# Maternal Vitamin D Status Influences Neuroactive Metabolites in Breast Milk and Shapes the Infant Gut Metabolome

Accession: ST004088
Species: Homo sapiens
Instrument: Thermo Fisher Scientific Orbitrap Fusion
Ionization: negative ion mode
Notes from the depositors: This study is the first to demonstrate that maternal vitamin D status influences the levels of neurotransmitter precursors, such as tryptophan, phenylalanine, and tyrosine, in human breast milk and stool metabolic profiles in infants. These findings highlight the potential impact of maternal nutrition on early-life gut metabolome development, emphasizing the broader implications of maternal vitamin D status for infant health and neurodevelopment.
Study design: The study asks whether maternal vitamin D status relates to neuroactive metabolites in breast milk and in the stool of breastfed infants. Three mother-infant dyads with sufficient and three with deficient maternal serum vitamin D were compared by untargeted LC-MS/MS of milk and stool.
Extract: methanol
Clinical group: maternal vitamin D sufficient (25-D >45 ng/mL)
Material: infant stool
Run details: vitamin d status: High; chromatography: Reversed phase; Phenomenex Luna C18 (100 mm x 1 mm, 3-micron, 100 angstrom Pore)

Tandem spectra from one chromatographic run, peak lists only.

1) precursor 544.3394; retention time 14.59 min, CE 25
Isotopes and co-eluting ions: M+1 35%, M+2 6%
154.0622, 4; 201.0713, 1; 202.0387, 3; 202.0427, 2; 202.0502, 10; 202.0788, 100; 202.1011, 10; 202.1079, 4; 202.1134, 3; 202.1325, 1; 202.8858, 3; 544.3414, 19

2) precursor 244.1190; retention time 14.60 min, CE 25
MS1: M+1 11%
68.9130, 1; 102.0557, 5; 115.0762, 3; 128.0350, 3; 150.9364, 2; 150.9424, 2; 201.0713, 2; 202.0504, 7; 202.0788, 100; 202.1010, 10; 202.1074, 4; 202.1261, 2; 202.8893, 3; 244.1188, 5

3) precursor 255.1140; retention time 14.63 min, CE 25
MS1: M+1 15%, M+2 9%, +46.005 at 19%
70.9346, 1; 135.1190, 1; 176.9105, 1; 201.0712, 2; 202.0445, 4; 202.0500, 8; 202.0788, 100; 202.1011, 11; 202.1139, 2; 202.1261, 2; 202.8876, 2; 212.1078, 3; 240.0907, 2; 255.1138, 4

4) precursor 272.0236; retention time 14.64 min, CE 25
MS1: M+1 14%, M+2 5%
67.0032, 1; 71.9235, 1; 82.0807, 1; 128.1660, 1; 132.9217, 1; 148.0045, 1; 156.0124, 28; 181.9914, 2; 202.0501, 8; 202.0788, 100; 202.1012, 11; 202.1075, 4; 202.8879, 2; 228.0336, 3; 232.2887, 1

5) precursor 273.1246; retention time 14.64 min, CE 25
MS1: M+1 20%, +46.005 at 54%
60.0535, 1; 101.0279, 1; 156.0124, 6; 157.0161, 2; 165.0667, 1; 201.0708, 2; 202.0500, 9; 202.0788, 100; 202.1012, 11; 202.1074, 3; 202.1136, 4; 202.8879, 3; 212.1079, 1; 240.0911, 1; 255.1144, 7; 260.0551, 1

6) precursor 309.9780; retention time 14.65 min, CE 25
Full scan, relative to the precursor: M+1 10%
87.9047, 1; 87.9249, 1; 88.9330, 1; 101.9406, 11; 109.0508, 1; 117.0052, 1; 145.9306, 17; 199.0119, 1; 201.9729, 1; 202.0500, 8; 202.0788, 100; 202.1010, 10; 202.1139, 2; 202.8877, 3; 285.8949, 1

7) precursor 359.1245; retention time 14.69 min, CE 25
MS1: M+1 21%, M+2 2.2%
124.0765, 1; 126.9680, 1; 146.0610, 1; 202.0788, 100; 202.1011, 11; 202.1078, 4; 202.1200, 2; 202.8876, 2; 243.1140, 3; 315.1355, 11; 316.1364, 1; 359.1248, 5

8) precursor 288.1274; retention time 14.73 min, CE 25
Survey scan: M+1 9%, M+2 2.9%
120.0122, 14; 202.0442, 4; 202.0788, 100; 202.1012, 10; 202.1073, 5; 202.1144, 2; 202.1190, 2; 202.8868, 3

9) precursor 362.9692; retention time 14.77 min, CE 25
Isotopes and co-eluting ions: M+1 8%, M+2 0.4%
111.8724, 1; 118.9923, 9; 168.9893, 26; 169.9929, 1; 201.0710, 1; 202.0434, 6; 202.0788, 100; 202.1012, 11; 202.1074, 5; 202.8872, 3; 318.9800, 22; 319.9818, 2

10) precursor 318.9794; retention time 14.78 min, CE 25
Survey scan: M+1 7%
95.0499, 1; 118.9923, 28; 134.0607, 1; 136.0766, 3; 138.0558, 3; 152.0715, 2; 161.0719, 3; 168.9893, 74; 169.9928, 1; 202.0788, 100; 202.1007, 9; 202.1079, 6; 202.1201, 2; 203.0955, 1; 214.1242, 2; 228.0906, 2; 232.1339, 2; 242.1063, 3; 257.1298, 60; 273.1942, 1; 275.1403, 4; 318.9798, 52

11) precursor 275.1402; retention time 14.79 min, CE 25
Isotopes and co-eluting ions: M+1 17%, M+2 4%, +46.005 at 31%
58.0534, 1; 58.0728, 1; 103.0397, 2; 110.9460, 1; 150.9364, 2; 150.9434, 2; 168.0269, 1; 201.9549, 1; 202.0500, 8; 202.0788, 100; 202.1013, 9; 202.1137, 2; 202.8877, 4; 213.1749, 1; 257.1298, 10

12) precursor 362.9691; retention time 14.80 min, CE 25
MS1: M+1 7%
81.0482, 1; 118.9923, 5; 119.9958, 1; 168.9893, 17; 202.0788, 100; 202.1013, 9; 202.1136, 3; 202.1199, 2; 202.8882, 2; 210.9855, 1; 224.9033, 1; 318.9800, 15; 319.9822, 2; 348.2692, 1
